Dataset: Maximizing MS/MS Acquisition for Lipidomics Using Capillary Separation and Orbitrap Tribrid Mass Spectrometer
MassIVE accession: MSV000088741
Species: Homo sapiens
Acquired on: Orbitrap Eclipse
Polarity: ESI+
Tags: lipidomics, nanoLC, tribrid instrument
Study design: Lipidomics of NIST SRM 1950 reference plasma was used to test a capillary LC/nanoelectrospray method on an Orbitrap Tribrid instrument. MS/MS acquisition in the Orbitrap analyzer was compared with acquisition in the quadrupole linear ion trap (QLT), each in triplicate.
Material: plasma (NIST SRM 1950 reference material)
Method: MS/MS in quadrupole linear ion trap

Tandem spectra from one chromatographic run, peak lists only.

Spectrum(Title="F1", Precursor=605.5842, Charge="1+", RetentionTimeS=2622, ms2=[(67.0301, 36), (69.0971, 54), (71.0870, 52), (81.0571, 77), (83.0580, 68), (95.0630, 100), (97.0561, 67), (109.1340, 67), (111.1341, 32), (121.1461, 39), (123.1280, 36), (135.1340, 33), (149.1520, 18), (247.2170, 21), (265.2350, 49), (267.2140, 29), (299.2331, 27), (346.3090, 30)])

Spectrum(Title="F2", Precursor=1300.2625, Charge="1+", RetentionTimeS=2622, ms2=[(107.0700, 30), (146.9070, 42), (193.1830, 23), (229.1060, 15), (236.8400, 12), (247.0000, 40), (261.2640, 23), (357.3090, 19), (369.2291, 100), (370.3481, 16), (388.1830, 15), (409.1771, 25), (492.7370, 12), (595.6360, 28), (617.2650, 22), (617.9270, 16), (674.7530, 27), (1256.2371, 21)])

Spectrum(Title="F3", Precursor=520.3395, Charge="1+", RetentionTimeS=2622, ms2=[(86.0341, 8), (91.0900, 4), (104.0240, 57), (159.9660, 6), (184.0300, 100), (264.2281, 13), (281.8661, 3), (299.1250, 5), (299.8740, 5), (300.2950, 8), (337.3400, 4), (345.9550, 4), (381.3490, 5), (383.0331, 5), (383.3680, 4), (489.8121, 4), (502.2600, 13), (502.5750, 3)])

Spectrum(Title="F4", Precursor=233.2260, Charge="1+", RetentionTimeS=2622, ms2=[(44.9081, 30), (55.0101, 17), (56.9530, 15), (71.0190, 11), (83.0440, 15), (89.0120, 13), (95.0990, 13), (101.0550, 13), (107.1251, 13), (111.0950, 49), (121.0670, 13), (129.0990, 10), (147.0461, 12), (150.0481, 9), (155.0300, 66), (173.0650, 100), (199.1500, 15), (217.1411, 87)])

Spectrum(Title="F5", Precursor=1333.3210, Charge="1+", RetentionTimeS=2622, ms2=[(98.0470, 3), (147.0030, 2), (175.1761, 2), (305.1140, 8), (312.2210, 19), (312.7191, 11), (369.3450, 8), (461.7431, 2), (633.1380, 2), (656.9240, 2), (673.6301, 91), (674.1510, 5), (674.6640, 5), (680.6700, 100), (681.0920, 5), (731.7070, 2), (911.3950, 2), (965.3230, 3)])

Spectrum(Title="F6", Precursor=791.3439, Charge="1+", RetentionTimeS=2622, ms2=[(86.0801, 8), (87.9680, 14), (121.0731, 2), (142.0590, 92), (177.1020, 2), (184.0331, 100), (185.0760, 3), (218.8650, 2), (257.1811, 2), (264.3290, 3), (292.8130, 3), (314.3180, 18), (494.9280, 3), (651.5300, 11), (651.8500, 4), (671.3090, 3), (690.0750, 2), (775.4860, 16)])

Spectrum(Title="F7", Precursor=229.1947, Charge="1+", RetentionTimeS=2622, ms2=[(54.9730, 35), (69.0011, 30), (92.9831, 31), (95.0530, 51), (100.0540, 100), (101.0811, 50), (109.0610, 29), (113.0791, 36), (120.0091, 38), (132.9280, 32), (134.0390, 46), (136.0280, 32), (147.0461, 32), (147.9710, 69), (156.0970, 30), (174.0500, 65), (184.1650, 46), (202.0351, 30)])

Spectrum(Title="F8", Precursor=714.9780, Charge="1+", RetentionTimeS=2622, ms2=[(121.0110, 22), (355.8500, 27), (356.6930, 16), (383.7260, 41), (398.8461, 11), (425.9140, 48), (440.7940, 22), (466.8241, 13), (467.8970, 28), (482.8591, 24), (510.0001, 100), (513.7890, 32), (520.8230, 18), (535.9020, 16), (541.7640, 12), (577.9951, 32), (590.9090, 21), (604.9730, 45)])

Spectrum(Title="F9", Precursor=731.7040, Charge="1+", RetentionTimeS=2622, ms2=[(73.9930, 12), (75.0430, 2), (86.0721, 6), (120.9121, 2), (124.9240, 2), (184.1150, 100), (184.9940, 22), (185.9780, 2), (204.1880, 1), (431.2761, 1), (510.7570, 1), (525.8201, 1), (552.9100, 2), (655.7770, 1), (673.7111, 2), (692.1680, 1), (715.8580, 2), (724.3990, 1)])

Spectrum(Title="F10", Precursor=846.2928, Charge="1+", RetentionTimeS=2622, ms2=[(149.0270, 54), (184.0020, 54), (221.0450, 51), (224.9980, 73), (239.0910, 95), (268.3190, 38), (294.9510, 83), (299.0311, 61), (357.0221, 100), (357.9411, 45), (384.9550, 73), (478.8751, 39), (492.8720, 37), (575.4540, 67), (606.2120, 89), (648.1171, 47), (665.9940, 45), (708.1070, 50)])

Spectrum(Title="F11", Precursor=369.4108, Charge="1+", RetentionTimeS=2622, ms2=[(69.9350, 13), (70.9930, 8), (71.9240, 11), (84.0870, 17), (119.9030, 16), (121.8510, 33), (123.8520, 41), (135.8770, 100), (137.8960, 17), (287.3350, 28)])

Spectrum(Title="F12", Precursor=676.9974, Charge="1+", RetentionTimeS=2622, ms2=[(95.1220, 6), (109.1271, 7), (135.1770, 10), (147.0831, 14), (148.1030, 5), (149.1440, 5), (161.1261, 14), (162.1070, 6), (175.1971, 6), (243.2650, 6), (369.4350, 65), (370.3550, 100), (384.7560, 7), (426.8650, 7), (468.8500, 7), (510.9290, 6), (525.9160, 5), (552.9590, 9)])

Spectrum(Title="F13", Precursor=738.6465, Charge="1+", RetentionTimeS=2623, ms2=[(86.0421, 4), (88.0640, 10), (89.0450, 2), (124.9901, 3), (184.0760, 100), (185.0690, 17), (721.4170, 1)])

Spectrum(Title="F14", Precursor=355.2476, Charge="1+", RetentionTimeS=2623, ms2=[(57.0210, 21), (71.0400, 4), (73.0171, 73), (90.9960, 59), (95.0760, 5), (97.0640, 5), (109.1181, 5), (121.0990, 6), (133.1030, 5), (147.0461, 8), (149.1370, 6), (165.1700, 7), (221.1021, 7), (249.2361, 25), (267.2600, 13), (268.8900, 14), (277.1810, 14), (285.0150, 100)])

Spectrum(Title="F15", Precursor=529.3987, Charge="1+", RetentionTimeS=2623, ms2=[(60.0131, 1), (85.0240, 3), (86.0400, 6), (102.1211, 30), (104.1011, 65), (144.9180, 1), (184.0540, 100), (202.9780, 2), (291.3620, 1), (312.8050, 2), (346.3121, 2), (448.9350, 1), (511.4530, 20)])

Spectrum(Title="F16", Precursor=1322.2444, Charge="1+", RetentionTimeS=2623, ms2=[(95.0640, 5), (135.0890, 5), (161.0690, 6), (161.9290, 5), (215.1460, 7), (243.2740, 10), (279.8330, 8), (287.9980, 5), (291.9380, 7), (299.0430, 7), (303.3300, 7), (369.3230, 33), (370.3871, 100), (370.8810, 24), (371.4550, 14), (683.4680, 6), (851.4790, 8), (881.6271, 7)])

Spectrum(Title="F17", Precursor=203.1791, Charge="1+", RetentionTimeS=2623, ms2=[(66.9171, 31), (81.0330, 57), (95.0250, 90), (96.1110, 49), (102.0700, 38), (105.0900, 46), (108.1310, 44), (109.0431, 74), (110.1140, 47), (117.0240, 41), (120.0490, 37), (122.1350, 98), (134.0991, 41), (147.1860, 31), (147.9570, 100), (161.1341, 34), (162.0590, 67), (176.1300, 62)])

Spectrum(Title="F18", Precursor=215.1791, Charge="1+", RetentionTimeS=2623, ms2=[(54.9691, 25), (81.0670, 24), (88.0450, 71), (95.0931, 34), (105.0321, 27), (114.0250, 42), (120.0470, 34), (122.0500, 37), (132.0351, 60), (133.9480, 77), (145.1260, 39), (146.0590, 51), (159.0960, 31), (160.1051, 100), (170.0430, 25), (174.0490, 33), (188.1210, 58), (198.1801, 27)])

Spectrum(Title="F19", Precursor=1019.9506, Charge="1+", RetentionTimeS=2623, ms2=[(81.0140, 21), (95.1170, 27), (109.1120, 23), (121.0361, 15), (135.1001, 31), (147.0230, 22), (149.0880, 29), (161.1470, 35), (162.0590, 22), (163.0471, 13), (175.0441, 14), (189.0921, 15), (203.2210, 16), (243.2581, 19), (369.3420, 58), (369.6840, 19), (370.3800, 100), (371.2120, 28)])

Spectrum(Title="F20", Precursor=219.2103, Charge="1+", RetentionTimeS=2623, ms2=[(56.9221, 7), (68.9450, 7), (79.0480, 8), (81.0401, 5), (94.0580, 5), (95.0110, 100), (96.0560, 75), (104.9980, 11), (107.0730, 12), (108.1381, 7), (109.0811, 5), (122.0800, 6), (132.9761, 5), (141.0121, 24), (141.9630, 30), (149.9971, 5), (164.0110, 5), (177.9620, 15)])

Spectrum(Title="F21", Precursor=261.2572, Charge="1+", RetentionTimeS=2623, ms2=[(56.9241, 36), (69.0390, 30), (70.9630, 39), (81.0720, 66), (82.0531, 52), (95.0390, 100), (98.9980, 34), (109.0810, 66), (110.1340, 50), (121.0081, 56), (122.1550, 77), (135.0960, 41), (136.0220, 93), (149.1960, 37), (150.0970, 85), (164.1840, 36), (177.9651, 61), (214.1860, 37)])

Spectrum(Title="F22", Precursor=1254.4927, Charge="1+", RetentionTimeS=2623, ms2=[(135.1001, 13), (146.9970, 13), (355.9350, 14), (413.0100, 15), (428.7940, 11), (454.8271, 21), (455.6640, 22), (495.9320, 13), (496.8741, 31), (511.0131, 14), (511.6811, 30), (512.8560, 22), (525.8251, 14), (527.0480, 17), (538.9471, 34), (539.8831, 47), (620.9070, 98), (621.9590, 100)])

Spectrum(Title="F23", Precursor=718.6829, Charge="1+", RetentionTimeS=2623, ms2=[(184.0640, 100), (185.0070, 7), (369.3570, 12), (387.7580, 4), (401.9531, 4), (427.8671, 4), (476.6521, 5), (486.7751, 4), (496.9020, 4), (514.0180, 9), (517.8511, 5), (524.7551, 4), (525.0930, 5), (545.7261, 4), (552.9640, 4), (577.5380, 21), (609.0991, 4), (658.9451, 4)])

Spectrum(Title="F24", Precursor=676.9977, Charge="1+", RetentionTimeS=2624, ms2=[(135.1261, 8), (147.1611, 11), (149.1261, 5), (161.1380, 12), (175.1561, 6), (189.1871, 4), (203.1900, 4), (215.2121, 4), (219.2551, 2), (229.2290, 3), (233.2401, 4), (243.2800, 6), (247.2471, 3), (257.2550, 3), (259.2860, 4), (273.3080, 3), (287.3021, 4), (369.4340, 100)])

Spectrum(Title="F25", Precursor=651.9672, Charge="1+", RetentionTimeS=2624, ms2=[(81.0890, 24), (95.0220, 14), (355.8970, 11), (363.3451, 23), (383.9071, 30), (398.9181, 14), (425.6990, 32), (426.2130, 12), (440.6580, 11), (441.7111, 11), (467.9740, 59), (482.7100, 12), (509.9090, 50), (513.7880, 18), (524.9321, 44), (551.9951, 100), (557.0060, 11), (583.9280, 23)])

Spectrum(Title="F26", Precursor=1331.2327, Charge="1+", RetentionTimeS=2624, ms2=[(105.0800, 4), (147.0200, 5), (160.9960, 5), (175.1640, 4), (203.1131, 5), (273.1080, 3), (305.2271, 8), (313.3690, 6), (369.4060, 100), (369.9200, 5), (370.3110, 3), (673.6100, 6), (674.6000, 13), (675.5831, 17), (679.5580, 4), (680.7080, 3), (681.7181, 12), (682.6030, 9)])

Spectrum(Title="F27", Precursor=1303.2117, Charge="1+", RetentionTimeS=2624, ms2=[(109.1000, 41), (120.9220, 22), (135.1000, 31), (137.1830, 30), (147.0771, 51), (149.0861, 24), (161.0210, 31), (162.1540, 24), (175.1101, 60), (183.7960, 28), (201.2250, 39), (215.1860, 19), (271.8900, 18), (349.2780, 25), (369.1950, 100), (371.3600, 50), (775.8810, 20), (844.1940, 20)])

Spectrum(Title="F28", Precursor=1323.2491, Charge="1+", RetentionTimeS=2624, ms2=[(161.0170, 8), (303.0301, 11), (331.1770, 19), (369.2540, 14), (369.6500, 5), (370.3451, 100), (619.6050, 8), (680.7380, 9), (696.0660, 14), (727.9220, 10), (768.3100, 11)])

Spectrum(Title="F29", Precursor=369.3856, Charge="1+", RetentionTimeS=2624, ms2=[(69.8930, 11), (71.0060, 9), (105.9370, 11), (108.0650, 21), (121.8940, 34), (133.9070, 36), (135.8880, 100), (259.3271, 42)])

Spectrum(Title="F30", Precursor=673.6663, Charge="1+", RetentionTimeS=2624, ms2=[(81.0430, 2), (95.1110, 3), (109.0860, 3), (123.1390, 3), (135.1071, 5), (147.1140, 8), (149.0921, 3), (161.0390, 5), (175.1391, 3), (243.2021, 3), (247.2330, 2), (259.2370, 2), (305.2270, 100), (369.3961, 27), (381.7630, 3), (465.9431, 2), (522.9370, 3), (550.0770, 3)])

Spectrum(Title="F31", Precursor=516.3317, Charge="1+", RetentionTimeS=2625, ms2=[(57.0370, 2), (85.0460, 10), (88.0411, 8), (101.9970, 100), (119.0680, 21), (127.1151, 3), (134.9890, 4), (261.1510, 2), (280.9991, 2), (327.2250, 7), (355.1030, 7), (355.4380, 15), (375.4431, 2), (415.3460, 7), (460.2510, 2), (481.2431, 2), (484.2480, 3), (498.3320, 3)])

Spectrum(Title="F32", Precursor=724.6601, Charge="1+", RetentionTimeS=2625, ms2=[(74.1020, 100), (75.0471, 8), (102.0690, 5), (107.1190, 2), (184.1310, 5), (185.0020, 4), (202.1740, 2), (216.2210, 4), (309.2050, 2), (361.4051, 2), (362.2180, 3), (369.3071, 3), (467.4890, 2), (517.8270, 3), (542.4261, 12), (633.8240, 2), (666.4531, 11), (666.8320, 4)])

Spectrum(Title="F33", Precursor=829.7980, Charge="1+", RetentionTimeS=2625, ms2=[(80.9180, 1), (83.0320, 2), (85.1130, 2), (94.9850, 5), (97.0760, 2), (125.0061, 2), (137.1630, 2), (184.0910, 32), (185.0550, 2), (225.2121, 5), (272.3180, 3), (299.1530, 4), (523.4910, 35), (524.4260, 2), (569.4720, 2), (570.1511, 2), (570.6251, 100), (571.8821, 2)])

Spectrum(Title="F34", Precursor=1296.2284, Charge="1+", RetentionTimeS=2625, ms2=[(136.1360, 10), (176.0271, 12), (184.0630, 16), (217.1350, 14), (229.1270, 38), (245.2110, 11), (257.3130, 14), (369.4131, 63), (370.3370, 100), (371.2590, 38), (459.1221, 26), (564.1640, 11), (670.3960, 23), (671.4710, 15), (774.2750, 13), (799.3030, 13), (854.2820, 13), (1284.7900, 24)])

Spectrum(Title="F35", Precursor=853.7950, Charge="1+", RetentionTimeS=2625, ms2=[(81.0171, 12), (95.0950, 10), (109.0760, 9), (122.9270, 6), (184.0721, 35), (185.0801, 6), (313.2521, 7), (532.8491, 6), (551.6151, 15), (552.3330, 14), (552.7470, 11), (553.5260, 35), (554.5530, 44), (577.7510, 6), (578.5361, 42), (579.5510, 100), (580.5911, 87), (597.7350, 6)])

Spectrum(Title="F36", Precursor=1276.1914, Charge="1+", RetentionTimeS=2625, ms2=[(118.0790, 8), (135.1541, 7), (147.0411, 14), (149.0341, 7), (161.1290, 13), (189.1760, 10), (203.1180, 12), (257.3200, 8), (287.2551, 16), (299.2820, 5), (369.2631, 100), (422.0280, 5), (593.6860, 5), (693.2780, 5), (710.5840, 5), (760.2730, 7), (928.1210, 5), (1150.6801, 7)])

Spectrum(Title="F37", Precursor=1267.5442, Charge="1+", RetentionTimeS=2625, ms2=[(90.9940, 58), (95.1200, 61), (135.0640, 44), (145.1580, 40), (146.9650, 55), (161.1440, 67), (189.1231, 40), (356.7901, 100), (369.3390, 73), (520.8821, 56), (596.1620, 52), (596.7991, 53), (599.1191, 42), (619.0010, 74), (658.9560, 52), (701.1940, 71), (703.1320, 61), (745.1600, 38)])

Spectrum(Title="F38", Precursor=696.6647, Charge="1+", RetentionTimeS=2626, ms2=[(311.1701, 17), (358.6810, 23), (386.7850, 27), (401.7630, 22), (428.8140, 56), (443.6731, 16), (470.8140, 31), (485.8100, 18), (512.7191, 19), (513.0860, 29), (527.8200, 28), (528.8760, 22), (554.7520, 72), (555.0610, 100), (560.1270, 17), (586.9120, 27), (591.1180, 15), (636.8500, 16)])

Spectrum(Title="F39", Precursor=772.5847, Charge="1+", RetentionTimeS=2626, ms2=[(72.9021, 1), (109.1351, 1), (124.8401, 1), (149.0331, 4), (167.0360, 6), (184.0291, 100), (184.8620, 3), (221.0841, 11), (224.9800, 8), (227.0050, 3), (239.1150, 14), (295.1380, 4), (299.1120, 6), (312.9810, 2), (368.9050, 1), (369.2430, 6), (622.2571, 2), (631.6500, 1)])

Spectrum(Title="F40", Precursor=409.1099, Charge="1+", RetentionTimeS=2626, ms2=[(69.0451, 19), (82.9220, 18), (95.0900, 12), (99.0501, 9), (100.9430, 13), (109.0520, 9), (123.1450, 16), (135.0960, 12), (183.8861, 10), (229.0181, 100), (240.9661, 17), (270.9580, 94), (356.8040, 24), (373.1800, 19), (380.8951, 10), (382.8440, 14), (390.9660, 17), (391.4120, 15)])

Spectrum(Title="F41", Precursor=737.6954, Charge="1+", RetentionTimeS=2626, ms2=[(81.0031, 19), (83.1201, 7), (95.0320, 16), (97.0571, 7), (107.1251, 8), (109.1470, 25), (135.0850, 6), (149.0910, 10), (184.1131, 100), (185.0390, 7), (287.3260, 10), (353.2811, 7), (355.3711, 14), (367.3230, 11), (381.3481, 20), (393.3511, 7), (407.3970, 27), (614.9170, 6)])

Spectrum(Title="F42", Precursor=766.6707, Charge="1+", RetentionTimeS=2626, ms2=[(85.1020, 3), (86.0920, 4), (88.0801, 15), (124.9311, 4), (142.0290, 100), (143.0780, 16), (184.0060, 100), (184.8501, 7), (185.1990, 8), (341.2260, 3), (382.2841, 2), (494.3790, 3), (499.5720, 2), (544.1030, 2), (626.5680, 5), (677.5340, 2), (726.0600, 2), (749.6860, 4)])

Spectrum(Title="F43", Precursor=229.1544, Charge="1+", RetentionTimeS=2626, ms2=[(54.9691, 8), (68.9891, 12), (81.0630, 9), (88.0520, 6), (95.0291, 15), (99.9990, 50), (105.0730, 11), (109.0741, 9), (121.1470, 11), (133.0981, 14), (135.0840, 9), (145.0860, 9), (147.0190, 21), (159.1020, 14), (173.1230, 17), (187.2280, 8), (201.2120, 6), (229.1581, 100)])

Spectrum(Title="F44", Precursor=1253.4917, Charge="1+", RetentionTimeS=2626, ms2=[(261.1200, 15), (354.8840, 45), (369.4380, 27), (425.8090, 19), (452.7991, 37), (453.3360, 15), (482.6890, 16), (492.7200, 16), (509.8560, 48), (536.8181, 56), (537.1190, 22), (538.8940, 16), (541.8260, 17), (559.8050, 25), (617.9720, 26), (618.6011, 56), (619.0071, 100), (657.0420, 15)])

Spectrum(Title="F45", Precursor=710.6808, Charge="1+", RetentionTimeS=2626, ms2=[(82.9290, 32), (108.9810, 31), (135.0751, 31), (183.9220, 32), (203.0430, 34), (288.0560, 28), (370.2310, 43), (406.2850, 42), (409.3900, 46), (483.8251, 30), (510.2750, 28), (545.0450, 57), (569.5630, 77), (569.8690, 46), (639.4990, 100), (667.6510, 30), (668.0380, 27), (682.5120, 29)])

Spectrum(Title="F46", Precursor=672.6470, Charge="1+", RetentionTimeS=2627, ms2=[(149.1311, 19), (288.3281, 17), (304.2831, 22), (352.7730, 21), (369.3981, 21), (370.4431, 47), (371.2680, 100), (372.3340, 86), (373.4030, 25), (380.9011, 30), (437.9080, 15), (465.2020, 17), (476.6781, 18), (506.8860, 31), (509.4290, 19), (521.7870, 30), (523.5710, 19), (548.7860, 19)])

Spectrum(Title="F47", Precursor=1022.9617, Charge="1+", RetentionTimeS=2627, ms2=[(80.9020, 15), (82.9851, 13), (95.1051, 21), (96.1000, 11), (147.1131, 26), (149.0491, 27), (161.0030, 41), (162.1730, 31), (163.1110, 17), (175.1531, 16), (244.2210, 11), (257.1441, 16), (369.2700, 49), (369.6610, 30), (370.3860, 100), (370.7450, 20), (371.3080, 56), (372.3851, 22)])

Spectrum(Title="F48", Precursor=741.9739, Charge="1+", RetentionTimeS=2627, ms2=[(184.1130, 74), (383.7641, 12), (411.3680, 11), (411.7881, 24), (426.7940, 16), (453.9630, 18), (468.9180, 56), (483.9560, 13), (495.8360, 40), (510.8361, 58), (513.8051, 11), (536.8951, 12), (537.9680, 68), (569.7230, 14), (594.7390, 11), (618.7900, 20), (619.9120, 100), (701.0220, 31)])

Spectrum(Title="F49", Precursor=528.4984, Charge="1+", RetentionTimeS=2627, ms2=[(71.0630, 1), (85.0031, 6), (89.0690, 1), (90.9640, 1), (102.1261, 68), (103.1230, 15), (125.0000, 2), (179.0991, 2), (183.1350, 1), (184.0081, 100), (202.1041, 1), (258.2511, 3), (346.3391, 4), (375.7870, 1), (452.2550, 2), (487.1381, 2), (511.4480, 27)])

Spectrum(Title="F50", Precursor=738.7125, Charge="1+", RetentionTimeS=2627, ms2=[(88.0300, 11), (89.0590, 3), (125.0420, 2), (184.0891, 100), (185.0811, 13), (577.8220, 1), (721.9891, 1)])

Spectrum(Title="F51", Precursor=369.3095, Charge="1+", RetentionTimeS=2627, ms2=[(70.8780, 12), (71.9200, 16), (83.0210, 26), (93.9570, 18), (95.9830, 86), (97.1340, 34), (109.8470, 100), (111.1110, 20), (112.0060, 26), (123.8440, 55), (133.8390, 46), (287.3540, 37), (313.3880, 11)])

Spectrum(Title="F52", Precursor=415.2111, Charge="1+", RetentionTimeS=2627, ms2=[(56.9720, 3), (72.9600, 6), (73.9820, 5), (85.0571, 4), (91.0310, 3), (92.0521, 4), (98.9910, 3), (102.0940, 4), (119.1391, 100), (120.0741, 58), (123.0500, 3), (128.8751, 4), (135.0020, 3), (145.1071, 3), (151.0541, 3), (345.9230, 5), (370.1140, 4), (399.2291, 3)])

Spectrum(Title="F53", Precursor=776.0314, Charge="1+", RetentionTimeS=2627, ms2=[(314.3111, 30), (315.3380, 100), (316.3860, 64), (385.0230, 30), (426.8150, 87), (441.8250, 49), (468.8480, 60), (483.7791, 44), (510.7111, 71), (511.1020, 80), (514.8270, 72), (515.8840, 26), (542.9221, 97), (552.9080, 37), (578.8911, 91), (591.8600, 44), (606.0441, 59), (716.0190, 79)])

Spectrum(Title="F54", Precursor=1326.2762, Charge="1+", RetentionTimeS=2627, ms2=[(104.9920, 3), (110.9480, 2), (135.0430, 5), (148.1010, 3), (305.2290, 28), (306.0781, 8), (310.0340, 4), (369.2841, 4), (517.1120, 4), (587.9700, 2), (597.5660, 2), (673.5840, 100), (673.9290, 5), (674.6191, 80), (675.0590, 9), (748.0911, 3), (884.1410, 3), (1244.2760, 2)])

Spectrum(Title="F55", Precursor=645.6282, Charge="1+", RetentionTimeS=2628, ms2=[(81.0651, 14), (95.0970, 11), (96.9631, 9), (109.0921, 14), (135.1341, 27), (136.0741, 12), (147.1220, 19), (148.0590, 12), (162.1760, 14), (233.1470, 9), (245.1080, 9), (369.3581, 12), (370.3250, 100), (371.0640, 14), (371.4280, 95), (372.2560, 61), (455.5340, 11), (627.6960, 9)])

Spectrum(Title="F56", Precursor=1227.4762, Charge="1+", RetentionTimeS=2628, ms2=[(135.0621, 8), (356.8860, 8), (413.1281, 10), (427.8190, 9), (469.8501, 18), (496.7820, 31), (510.8871, 16), (511.9170, 21), (525.8980, 10), (538.7550, 36), (539.1630, 13), (577.8610, 7), (590.8530, 9), (619.9241, 10), (620.8650, 100), (621.5500, 9), (707.0510, 9), (749.3010, 15)])

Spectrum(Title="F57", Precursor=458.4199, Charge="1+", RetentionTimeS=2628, ms2=[(102.0720, 12), (109.0740, 10), (127.1301, 100), (133.0980, 5), (153.0760, 17), (164.8531, 5), (181.0240, 38), (185.1090, 7), (199.1600, 23), (203.1211, 40), (308.2440, 46), (315.0760, 5), (339.3571, 5), (356.9460, 6), (358.8491, 5), (396.2970, 8), (400.2291, 6), (440.2830, 6)])

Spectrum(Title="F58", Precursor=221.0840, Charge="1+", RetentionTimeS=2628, ms2=[(44.9500, 4), (54.9390, 3), (57.0050, 6), (69.0010, 3), (73.0201, 17), (73.9341, 3), (74.9571, 7), (83.0650, 3), (91.0530, 21), (93.0670, 9), (94.9841, 4), (107.0930, 3), (149.0051, 100), (167.0360, 4), (177.0411, 8), (181.0470, 2), (205.0741, 3), (208.9750, 7)])

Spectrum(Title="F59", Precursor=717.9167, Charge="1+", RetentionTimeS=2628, ms2=[(184.0170, 100), (358.9050, 14), (384.7191, 20), (402.6671, 14), (428.7531, 42), (429.2610, 15), (470.9190, 61), (485.7160, 13), (495.8790, 26), (510.9720, 13), (512.8680, 61), (516.9450, 31), (523.8151, 33), (544.7661, 22), (580.9780, 44), (607.8610, 21), (608.2450, 25), (657.9821, 23)])

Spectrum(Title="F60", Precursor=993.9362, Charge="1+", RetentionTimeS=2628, ms2=[(80.9420, 50), (95.0700, 38), (97.0861, 22), (123.0450, 17), (137.0850, 15), (255.2000, 16), (259.3000, 15), (261.1611, 15), (285.2270, 14), (313.3720, 18), (367.4311, 26), (369.4301, 84), (407.1341, 17), (449.4160, 23), (641.5160, 16), (655.5420, 15), (737.7621, 100), (738.3050, 16)])
